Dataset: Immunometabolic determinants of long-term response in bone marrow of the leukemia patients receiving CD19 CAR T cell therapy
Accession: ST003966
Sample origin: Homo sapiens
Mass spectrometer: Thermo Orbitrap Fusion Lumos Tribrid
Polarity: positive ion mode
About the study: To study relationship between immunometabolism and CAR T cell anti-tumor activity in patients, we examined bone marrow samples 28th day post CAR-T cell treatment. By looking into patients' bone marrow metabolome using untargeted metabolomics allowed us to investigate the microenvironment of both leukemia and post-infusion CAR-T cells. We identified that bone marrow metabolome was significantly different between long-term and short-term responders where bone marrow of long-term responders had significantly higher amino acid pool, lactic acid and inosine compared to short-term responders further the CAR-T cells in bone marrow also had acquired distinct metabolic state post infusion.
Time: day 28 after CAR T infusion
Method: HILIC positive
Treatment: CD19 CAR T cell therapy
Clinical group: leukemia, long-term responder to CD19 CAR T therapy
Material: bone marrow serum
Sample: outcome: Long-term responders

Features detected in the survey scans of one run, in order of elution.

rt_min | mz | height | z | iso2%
1.59 | 394.2435 | 2.0e5 | - | -
1.59 | 673.5272 | 1.9e5 | - | -
1.59 | 162.0549 | 1.6e5 | - | -
1.60 | 139.1230 | 1.1e6 | - | -
1.60 | 702.5618 | 8.1e5 | - | -
1.60 | 525.3184 | 2.4e5 | - | -
1.60 | 213.1134 | 2.3e5 | - | -
1.61 | 283.1752 | 6.8e5 | - | -
1.61 | 212.1645 | 2.5e5 | - | -
1.61 | 314.1497 | 1.8e5 | - | -
1.61 | 108.0807 | 1.6e5 | - | -
1.62 | 209.0898 | 2.1e5 | - | -
1.63 | 300.2016 | 5.9e5 | - | -
1.63 | 233.1034 | 2.5e5 | - | -
1.63 | 370.2945 | 2.2e5 | - | -
1.64 | 569.3427 | 4.9e5 | - | -
1.64 | 80.1310 | 4.3e5 | - | -
1.64 | 705.5812 | 3.4e5 | - | -
1.64 | 689.5587 | 3.4e5 | - | -
1.64 | 362.1574 | 2.8e5 | - | -
1.65 | 169.0971 | 1.2e6 | - | -
1.65 | 379.1743 | 1.8e5 | - | -
1.65 | 102.0913 | 1.6e5 | - | -
1.66 | 344.2278 | 5.4e5 | - | -
1.66 | 84.0808 | 2.6e5 | - | -
1.66 | 550.3855 | 2.5e5 | - | -
1.66 | 327.2016 | 2.5e5 | - | -
1.66 | 207.1240 | 2.5e5 | - | -
1.66 | 163.1480 | 1.6e5 | - | -
1.66 | 148.0757 | 1.5e5 | - | -
1.67 | 426.3579 | 1.1e6 | 1 | -
1.67 | 400.3421 | 1.0e6 | - | -
1.67 | 130.1590 | 9.3e5 | - | -
1.67 | 664.4570 | 2.3e5 | - | -
1.67 | 511.3586 | 2.0e5 | - | -
1.67 | 519.3255 | 1.8e5 | - | -
1.67 | 221.1366 | 1.7e5 | - | -
1.68 | 253.0222 | 3.2e5 | - | -
1.68 | 246.1524 | 2.8e5 | - | -
1.68 | 147.0765 | 1.6e5 | - | -
1.69 | 102.1277 | 1.4e6 | - | -
1.69 | 480.3446 | 7.3e5 | - | -
1.69 | 428.3733 | 3.2e5 | - | -
1.69 | 550.6285 | 2.8e5 | - | -
1.69 | 207.1104 | 1.7e5 | - | -
1.70 | 568.3393 | 1.2e6 | - | -
1.70 | 546.3540 | 9.0e5 | 1 | -
1.70 | 424.3421 | 5.2e5 | 1 | -
1.70 | 676.5463 | 2.9e5 | - | -
1.71 | 388.2541 | 3.2e5 | - | -
1.71 | 156.1383 | 2.1e5 | - | -
1.71 | 224.1757 | 2.0e5 | - | -
1.71 | 424.3632 | 1.8e5 | - | -
1.71 | 367.2375 | 1.7e5 | - | -
1.72 | 178.2880 | 1.4e6 | - | -
1.72 | 508.3755 | 3.4e5 | - | -
1.72 | 398.3267 | 2.0e5 | - | -
1.73 | 102.1277 | 1.3e6 | - | -
1.73 | 570.3545 | 4.3e5 | - | -
1.73 | 347.1605 | 2.7e5 | - | -
1.73 | 264.1467 | 2.3e5 | - | -
1.73 | 233.1035 | 2.1e5 | - | -
1.73 | 432.2796 | 1.9e5 | - | -
1.74 | 168.9825 | 2.3e5 | - | -
1.74 | 354.3368 | 1.9e5 | - | -
1.74 | 781.5567 | 1.9e5 | - | -
1.74 | 482.4053 | 1.7e5 | - | -
1.75 | 243.1829 | 6.4e5 | - | -
1.75 | 485.3582 | 4.1e5 | 1 | -
1.75 | 313.0684 | 4.0e5 | - | -
1.75 | 481.0239 | 2.0e5 | - | -
1.76 | 198.1488 | 2.5e5 | - | -
1.76 | 334.0464 | 2.3e5 | - | -
1.76 | 336.3110 | 2.1e5 | - | -
1.76 | 234.1237 | 2.0e5 | - | -
1.76 | 142.1227 | 1.7e5 | - | -
1.77 | 575.2554 | 2.7e5 | - | -
1.77 | 330.2634 | 2.3e5 | - | -
1.77 | 461.2071 | 2.0e5 | - | -
1.77 | 156.0683 | 1.8e5 | - | -
1.77 | 150.0994 | 1.7e5 | - | -
1.78 | 163.0867 | 2.1e5 | - | -
1.78 | 272.1499 | 1.9e5 | - | -
1.78 | 499.3479 | 1.6e5 | - | -
1.78 | 159.0677 | 1.6e5 | - | -
1.78 | 101.1073 | 1.6e5 | - | -
1.80 | 276.1214 | 6.1e5 | - | -
1.80 | 219.1747 | 2.5e5 | - | -
1.80 | 73.0366 | 1.9e5 | - | -
1.80 | 394.3523 | 1.8e5 | - | -
1.80 | 428.3737 | 1.6e5 | - | -
1.80 | 305.1240 | 1.6e5 | - | -
1.81 | 104.9923 | 6.2e5 | - | -
1.81 | 217.1045 | 4.4e5 | - | -
1.81 | 186.9952 | 3.8e5 | - | -
1.81 | 268.9987 | 3.2e5 | - | -
1.81 | 289.1296 | 2.8e5 | - | -
1.81 | 158.9640 | 2.6e5 | - | -
1.82 | 323.1353 | 3.4e5 | - | -
1.82 | 181.0848 | 1.7e5 | - | -
1.82 | 296.5561 | 1.7e5 | - | -
1.83 | 83.0603 | 1.8e6 | - | -
1.83 | 102.1277 | 1.4e6 | - | -
1.83 | 275.1137 | 1.2e6 | - | -
1.83 | 261.0981 | 1.1e6 | - | -
1.83 | 72.7857 | 9.2e5 | - | -
1.83 | 72.7870 | 7.4e5 | - | -
1.83 | 245.1031 | 3.7e5 | - | -
1.83 | 115.0502 | 2.6e5 | - | -
1.83 | 230.1166 | 2.5e5 | - | -
1.83 | 257.1032 | 2.1e5 | - | -
1.83 | 247.1188 | 1.8e5 | - | -
1.84 | 349.1506 | 8.6e5 | - | -
1.84 | 250.1437 | 1.6e5 | - | -
1.86 | 178.2911 | 4.7e5 | - | -
1.87 | 224.1757 | 1.9e5 | - | -
1.88 | 111.0804 | 1.6e5 | - | -
1.88 | 280.2643 | 1.6e5 | - | -
1.88 | 243.6844 | 1.6e5 | - | -
1.89 | 114.0913 | 1.3e6 | - | -
1.89 | 157.0760 | 1.1e6 | - | -
1.89 | 427.3611 | 2.0e5 | - | -
1.90 | 142.0862 | 1.3e6 | - | -
1.90 | 126.0913 | 1.0e6 | - | -
1.90 | 170.0811 | 5.6e5 | - | -
1.90 | 131.0684 | 2.2e5 | - | -
1.90 | 192.1747 | 2.1e5 | - | -
1.90 | 506.2746 | 2.1e5 | - | -
1.90 | 105.0699 | 1.9e5 | - | -
1.90 | 397.3102 | 1.7e5 | - | -
1.90 | 121.1012 | 1.6e5 | - | -
1.90 | 415.3208 | 1.6e5 | - | -
1.90 | 277.2165 | 1.5e5 | - | -
1.91 | 291.1606 | 1.2e6 | - | -
1.91 | 171.0553 | 2.7e5 | - | -
1.91 | 191.1432 | 2.4e5 | - | -
1.91 | 142.1226 | 2.0e5 | - | -
1.91 | 399.2360 | 1.7e5 | - | -
1.92 | 291.1149 | 4.1e5 | - | -
1.92 | 291.1811 | 4.0e5 | - | -
1.93 | 468.3681 | 3.3e5 | - | -
1.93 | 103.1310 | 1.5e5 | - | -
1.95 | 142.0863 | 1.3e6 | - | -
1.95 | 187.1078 | 1.1e6 | - | -
1.95 | 356.0671 | 9.1e5 | 1 | -
1.95 | 194.1175 | 8.8e5 | - | -
1.95 | 578.2543 | 5.8e5 | - | -
1.95 | 222.1126 | 3.9e5 | - | -
1.95 | 329.1497 | 3.2e5 | - | -
1.95 | 395.2063 | 2.8e5 | - | -
1.95 | 232.9982 | 2.4e5 | - | -
1.95 | 402.2639 | 1.9e5 | - | -
1.95 | 729.5902 | 1.9e5 | - | -
1.95 | 287.1101 | 1.8e5 | - | -
1.96 | 130.1590 | 8.4e5 | 1 | -
1.96 | 203.0815 | 4.8e5 | - | -
1.96 | 178.0863 | 3.2e5 | - | -
1.96 | 330.1572 | 3.2e5 | - | -
1.96 | 294.2061 | 1.9e5 | - | -
1.97 | 233.0923 | 2.4e5 | - | -
1.97 | 264.1807 | 1.6e5 | - | -
1.98 | 130.0863 | 2.0e5 | - | -
1.98 | 209.0896 | 1.9e5 | - | -
1.98 | 221.1367 | 1.6e5 | - | -
1.99 | 153.0659 | 1.6e6 | 1 | -
1.99 | 192.1594 | 1.3e6 | - | -
1.99 | 222.0956 | 7.8e5 | - | -
1.99 | 579.2568 | 2.3e5 | - | -
1.99 | 436.2694 | 1.7e5 | - | -
2.00 | 462.2025 | 2.5e5 | - | -
2.00 | 585.2684 | 1.9e5 | - | -
2.00 | 116.1070 | 1.6e5 | - | -
2.01 | 191.0815 | 1.7e6 | 1 | -
2.01 | 211.9931 | 3.0e5 | - | -
2.01 | 301.0895 | 2.1e5 | - | -
2.01 | 174.0550 | 2.1e5 | - | -
2.02 | 255.1129 | 1.0e6 | - | -
2.02 | 220.1333 | 9.3e5 | - | -
2.02 | 174.0788 | 5.6e5 | - | -
2.02 | 154.0498 | 4.8e5 | - | -
2.02 | 172.0869 | 2.8e5 | - | -
2.02 | 207.1239 | 2.6e5 | - | -
2.02 | 208.9987 | 1.7e5 | - | -
2.02 | 284.1113 | 1.7e5 | - | -
2.02 | 243.2068 | 1.6e5 | - | -
2.02 | 250.0253 | 3.3e5 | - | -
2.02 | 168.9825 | 2.7e5 | - | -
2.02 | 268.9985 | 2.0e5 | - | -
2.03 | 288.2536 | 1.6e6 | - | -
2.03 | 253.0206 | 6.2e5 | - | -
2.03 | 177.0659 | 4.1e5 | - | -
2.03 | 109.0648 | 1.9e5 | - | -
2.03 | 150.0994 | 1.9e5 | - | -
2.03 | 496.3825 | 1.9e5 | - | -
2.05 | 464.1813 | 3.3e5 | 1 | -
2.05 | 136.0618 | 2.2e5 | - | -
2.05 | 183.1128 | 1.8e5 | - | -
2.05 | 381.1711 | 1.8e5 | - | -
2.06 | 301.1183 | 2.1e5 | - | -
2.06 | 396.3471 | 1.6e5 | - | -
2.07 | 137.0709 | 1.4e6 | 1 | -
2.07 | 219.0765 | 5.5e5 | - | -
2.07 | 264.1728 | 3.0e5 | - | -
2.07 | 128.0706 | 2.4e5 | - | -
2.07 | 339.1430 | 2.1e5 | - | -
2.07 | 286.0978 | 2.1e5 | - | -
2.07 | 189.0659 | 2.1e5 | - | -
2.07 | 256.1161 | 2.0e5 | - | -
2.07 | 296.1209 | 1.7e5 | - | -
2.07 | 363.1802 | 2.1e5 | - | -
2.07 | 216.0769 | 2.0e5 | - | -
2.08 | 518.3218 | 5.3e5 | - | -
2.08 | 107.0855 | 1.9e5 | - | -
2.09 | 97.0760 | 8.0e5 | - | -
2.09 | 178.2878 | 6.8e5 | - | -
2.10 | 132.0444 | 9.0e5 | - | -
2.10 | 298.0970 | 2.8e5 | - | -
2.10 | 311.1857 | 2.0e5 | - | -
2.10 | 310.2013 | 1.8e5 | - | -
2.10 | 234.0876 | 1.7e5 | - | -
2.10 | 199.1804 | 1.6e5 | - | -
2.11 | 102.1277 | 1.4e6 | - | -
2.11 | 210.0091 | 2.5e5 | - | -
2.11 | 353.3244 | 1.8e5 | - | -
2.11 | 171.0553 | 1.6e5 | - | -
2.12 | 160.0968 | 3.7e5 | - | -
2.12 | 135.0440 | 2.4e5 | - | -
2.12 | 254.0178 | 1.8e5 | - | -
2.12 | 188.0819 | 1.6e5 | - | -
2.13 | 250.0934 | 1.7e5 | - | -
2.14 | 680.4800 | 1.6e5 | - | -
2.14 | 360.2380 | 1.6e5 | - | -
2.15 | 114.0913 | 9.7e5 | - | -
2.15 | 478.3287 | 2.1e5 | - | -
2.15 | 283.0786 | 1.9e5 | - | -
2.16 | 176.0900 | 5.1e5 | - | -
2.16 | 256.2999 | 4.0e5 | - | -
2.16 | 191.0703 | 2.3e5 | - | -
2.16 | 84.0444 | 2.3e5 | - | -
2.16 | 334.1394 | 1.9e5 | - | -
2.16 | 336.3109 | 1.6e5 | - | -
2.17 | 192.1594 | 1.2e6 | 1 | -
2.17 | 606.2856 | 2.6e5 | - | -
2.18 | 161.0709 | 3.5e5 | - | -
2.18 | 376.2327 | 2.3e5 | - | -
2.18 | 482.4051 | 2.0e5 | - | -
2.19 | 129.0658 | 3.3e5 | - | -
2.19 | 768.5885 | 1.7e5 | - | -
2.19 | 174.1489 | 1.5e5 | - | -
2.20 | 144.9822 | 1.6e6 | - | -
2.20 | 137.0709 | 1.3e6 | 1 | -
2.20 | 96.0443 | 4.5e5 | - | -
2.20 | 158.9640 | 2.3e5 | - | -
2.20 | 485.2573 | 1.7e5 | - | -
2.20 | 227.2006 | 1.6e5 | - | -
2.21 | 289.2569 | 2.9e5 | - | -
2.21 | 403.1361 | 2.0e5 | - | -
2.21 | 234.1490 | 2.0e5 | - | -
2.22 | 114.0913 | 1.1e6 | - | -
2.22 | 461.2070 | 2.0e5 | - | -
2.23 | 147.0553 | 1.3e6 | - | -
2.23 | 276.0978 | 8.0e5 | - | -
2.23 | 200.9966 | 2.1e5 | - | -
2.23 | 468.3892 | 1.7e5 | - | -
2.23 | 152.0473 | 1.7e5 | - | -
2.24 | 238.1438 | 1.1e6 | - | -
2.24 | 178.2900 | 7.6e5 | - | -
2.24 | 264.1429 | 4.5e5 | - | -
2.24 | 291.1261 | 1.9e5 | - | -
2.25 | 146.9803 | 7.2e5 | - | -
2.25 | 271.0143 | 3.4e5 | - | -
2.25 | 150.0583 | 3.1e5 | - | -
2.25 | 84.0808 | 1.7e5 | - | -
2.26 | 191.1543 | 2.5e5 | - | -
2.26 | 170.0712 | 1.1e6 | - | -
2.26 | 86.0600 | 1.0e6 | - | -
2.26 | 254.0594 | 8.9e5 | - | -
2.26 | 308.1437 | 6.1e5 | - | -
2.26 | 582.2451 | 2.8e5 | - | -
2.26 | 170.1175 | 2.5e5 | - | -
2.26 | 397.9629 | 2.1e5 | - | -
2.26 | 151.0615 | 2.0e5 | - | -
2.26 | 491.2833 | 1.9e5 | - | -
2.26 | 230.1751 | 1.6e5 | - | -
2.26 | 425.3458 | 1.5e5 | - | -
2.27 | 783.5720 | 9.7e5 | - | -
2.27 | 280.1366 | 7.0e5 | - | -
2.27 | 196.1445 | 2.5e5 | - | -
2.27 | 198.1488 | 2.3e5 | - | -
2.27 | 173.1325 | 2.3e5 | - | -
2.27 | 212.1645 | 2.3e5 | - | -
2.27 | 537.1914 | 1.9e5 | - | -
2.27 | 214.1802 | 1.9e5 | - | -
2.27 | 428.3737 | 1.6e5 | - | -
2.27 | 107.0604 | 1.6e5 | - | -
2.28 | 97.0760 | 8.4e5 | - | -
2.28 | 162.0549 | 2.2e5 | - | -
2.29 | 219.0571 | 4.7e5 | - | -
2.30 | 156.1383 | 2.6e5 | - | -
2.31 | 780.5532 | 6.5e5 | - | -
2.32 | 137.0790 | 2.1e5 | - | -
2.32 | 381.1712 | 1.7e5 | - | -
2.33 | 147.0764 | 9.5e5 | - | -
2.33 | 217.1047 | 4.8e5 | - | -
2.33 | 261.1310 | 2.7e5 | - | -
2.33 | 327.2509 | 1.9e5 | - | -
2.33 | 313.2357 | 1.6e5 | - | -
2.34 | 233.9935 | 3.0e5 | - | -
2.34 | 225.1346 | 2.3e5 | - | -
2.34 | 282.2792 | 1.8e5 | - | -
2.34 | 302.1026 | 1.6e5 | - | -
2.35 | 781.5563 | 3.3e5 | - | -
2.36 | 788.6100 | 2.8e5 | - | -
2.36 | 416.1125 | 2.4e5 | - | -
2.37 | 147.0634 | 2.6e5 | - | -
2.37 | 157.0608 | 2.2e5 | - | -
2.37 | 102.0549 | 2.0e5 | - | -
2.38 | 290.0315 | 1.4e6 | 1 | -
2.38 | 784.5830 | 1.1e6 | - | -
2.38 | 116.0706 | 1.0e6 | - | -
2.38 | 338.3419 | 6.3e5 | - | -
2.38 | 398.3265 | 2.4e5 | - | -
2.38 | 496.3055 | 2.0e5 | - | -
2.38 | 165.9829 | 1.8e5 | - | -
2.38 | 222.1490 | 1.7e5 | - | -
2.39 | 279.0934 | 6.5e5 | - | -
2.39 | 209.1536 | 4.7e5 | - | -
2.39 | 276.1957 | 2.5e5 | - | -
2.39 | 227.1836 | 2.3e5 | - | -
2.39 | 163.1481 | 1.8e5 | - | -
2.39 | 140.1070 | 1.8e5 | - | -
2.39 | 270.2427 | 1.7e5 | - | -
2.39 | 300.2170 | 1.6e5 | - | -
2.39 | 193.0063 | 1.5e5 | - | -
2.40 | 97.0760 | 8.6e5 | - | -
2.40 | 271.0255 | 8.4e5 | - | -
2.40 | 246.1523 | 3.9e5 | - | -
2.40 | 229.9989 | 3.8e5 | - | -
2.40 | 211.0043 | 1.9e5 | - | -
2.41 | 214.1437 | 2.2e5 | - | -
2.41 | 367.2377 | 1.9e5 | - | -
2.41 | 219.0897 | 1.9e5 | - | -
2.41 | 197.1283 | 1.8e5 | - | -
2.41 | 254.1078 | 1.5e5 | - | -
2.42 | 248.0095 | 2.3e5 | - | -
2.42 | 213.1134 | 2.0e5 | - | -
2.44 | 253.1046 | 7.9e5 | - | -
2.44 | 234.0874 | 2.4e5 | - | -
2.45 | 160.9649 | 3.2e5 | - | -
2.45 | 354.3367 | 2.0e5 | - | -
2.46 | 761.5872 | 1.1e6 | 1 | -
2.46 | 208.1696 | 4.5e5 | - | -
2.46 | 339.3451 | 1.8e5 | - | -
2.47 | 228.1959 | 1.5e6 | 1 | -
2.47 | 198.1852 | 3.1e5 | - | -
2.47 | 205.1335 | 3.0e5 | - | -
2.47 | 496.3825 | 2.4e5 | - | -
2.47 | 272.1501 | 1.9e5 | - | -
2.47 | 388.2541 | 1.6e5 | - | -
2.47 | 313.1183 | 1.6e5 | - | -
2.48 | 380.1678 | 5.7e5 | - | -
2.48 | 249.1598 | 3.6e5 | - | -
2.49 | 84.0637 | 1.6e5 | - | -
2.50 | 338.1576 | 4.1e5 | - | -
2.50 | 280.1544 | 3.5e5 | - | -
2.50 | 277.1546 | 2.3e5 | - | -
2.50 | 527.2959 | 1.7e5 | - | -
2.51 | 161.0920 | 2.6e5 | - | -
2.52 | 173.0710 | 1.8e6 | - | -
2.52 | 229.0038 | 1.3e6 | - | -
2.52 | 533.2547 | 8.8e5 | - | -
2.52 | 277.1295 | 6.8e5 | - | -
2.52 | 333.1446 | 6.0e5 | - | -
2.52 | 270.1028 | 5.0e5 | - | -
2.52 | 258.2064 | 3.6e5 | - | -
2.52 | 177.0910 | 2.9e5 | - | -
2.52 | 396.1990 | 2.3e5 | - | -
2.52 | 81.0698 | 2.1e5 | - | -
2.52 | 446.1808 | 2.1e5 | - | -
2.52 | 109.0648 | 1.9e5 | - | -
2.52 | 247.0883 | 1.9e5 | - | -
2.52 | 281.1393 | 1.8e5 | - | -
2.52 | 153.1386 | 1.5e5 | - | -
2.53 | 377.1664 | 1.3e6 | - | -
2.53 | 302.1501 | 1.2e6 | 1 | -
2.53 | 137.0709 | 1.2e6 | 1 | -
2.53 | 107.0491 | 1.0e6 | - | -
2.53 | 114.0913 | 1.0e6 | - | -
2.53 | 460.2036 | 5.7e5 | - | -
2.53 | 228.0198 | 5.2e5 | - | -
2.53 | 356.1679 | 4.7e5 | - | -
2.53 | 336.3261 | 3.0e5 | - | -
2.53 | 267.0837 | 2.3e5 | - | -
2.53 | 296.1318 | 2.1e5 | - | -
2.53 | 436.2694 | 1.6e5 | - | -
2.54 | 262.1439 | 6.1e5 | - | -
2.54 | 175.0502 | 3.7e5 | - | -
2.54 | 152.0706 | 2.2e5 | - | -
2.54 | 152.0473 | 1.6e5 | - | -
2.55 | 245.1942 | 1.6e5 | - | -
